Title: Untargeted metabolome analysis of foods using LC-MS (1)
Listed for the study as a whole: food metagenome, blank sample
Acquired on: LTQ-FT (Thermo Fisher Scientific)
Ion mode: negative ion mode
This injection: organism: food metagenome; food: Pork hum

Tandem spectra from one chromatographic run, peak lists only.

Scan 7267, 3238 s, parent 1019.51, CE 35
517.11 [18] 535.89 [22] 656.70 [27] 761.48 [13] 839.60 [45] 875.69 [16] 975.56 [84] 987.70 [29] 989.44 [21] 991.87 [34] 996.77 [38] 1000.43 [33] 1001.86 [100] 1011.33 [26]

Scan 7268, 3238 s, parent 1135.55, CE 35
514.75 [18] 695.23 [22] 809.73 [17] 931.53 [17] 990.63 [21] 1023.69 [20] 1054.48 [24] 1063.33 [43] 1071.10 [26] 1096.14 [24] 1105.31 [35] 1114.43 [35] 1117.50 [21] 1118.72 [100]

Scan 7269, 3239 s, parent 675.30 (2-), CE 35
631.34 [11] 652.27 [100] 1245.54 [6]

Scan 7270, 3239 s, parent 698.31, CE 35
515.42 [42] 551.67 [82] 556.90 [39] 606.38 [61] 626.30 [59] 652.01 [47] 653.37 [71] 662.19 [65] 668.17 [56] 674.47 [100] 675.43 [53] 676.52 [96] 679.09 [98] 679.92 [59]

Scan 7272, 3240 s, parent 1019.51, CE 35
533.44 [72] 611.48 [86] 756.92 [55] 822.69 [46] 872.36 [35] 875.02 [54] 890.73 [32] 923.84 [100] 931.76 [39] 959.26 [41] 974.97 [28] 978.23 [57] 983.30 [34] 992.23 [90]

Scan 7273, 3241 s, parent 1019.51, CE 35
536.44 [69] 537.52 [36] 566.34 [45] 654.23 [45] 733.40 [62] 787.09 [43] 805.72 [21] 871.65 [100] 940.64 [26] 955.84 [47] 976.74 [62] 980.33 [25] 1001.76 [74] 1005.75 [94]

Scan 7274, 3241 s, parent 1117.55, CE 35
895.57 [59] 957.57 [100] 997.07 [19] 1006.51 [52] 1014.77 [33] 1033.78 [40] 1040.74 [29] 1056.75 [22] 1060.68 [25] 1079.52 [26] 1083.38 [18] 1095.18 [67] 1098.21 [65] 1101.64 [64]

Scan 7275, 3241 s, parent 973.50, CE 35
473.52 [13] 489.43 [15] 541.51 [100] 613.39 [30] 631.53 [33] 645.61 [10] 647.55 [8] 749.49 [14] 793.41 [8] 811.45 [36] 910.77 [11] 911.58 [31] 954.42 [20] 955.45 [64]

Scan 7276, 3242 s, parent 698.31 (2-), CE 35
553.32 [31] 616.90 [44] 627.30 [43] 651.77 [41] 653.90 [48] 655.38 [59] 661.89 [43] 666.68 [71] 674.63 [54] 676.24 [100] 679.69 [72] 680.49 [66] 683.45 [46] 1306.55 [57]

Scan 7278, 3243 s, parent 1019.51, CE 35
372.31 [12] 445.90 [26] 535.36 [31] 565.51 [12] 857.64 [13] 866.19 [56] 915.53 [12] 921.71 [13] 939.63 [11] 958.37 [31] 960.52 [100] 962.81 [18] 995.44 [34] 1001.60 [48]

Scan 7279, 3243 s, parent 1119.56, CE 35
437.32 [20] 481.45 [42] 571.75 [24] 668.47 [19] 687.55 [35] 777.62 [23] 939.44 [23] 991.15 [50] 1015.28 [32] 1057.61 [23] 1071.01 [91] 1097.91 [27] 1100.98 [98] 1101.74 [100]

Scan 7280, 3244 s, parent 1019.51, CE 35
536.63 [20] 760.29 [91] 857.53 [58] 858.69 [27] 863.27 [64] 882.48 [25] 910.61 [19] 957.81 [37] 975.49 [82] 988.71 [51] 989.67 [86] 998.12 [30] 1001.85 [27] 1002.74 [100]
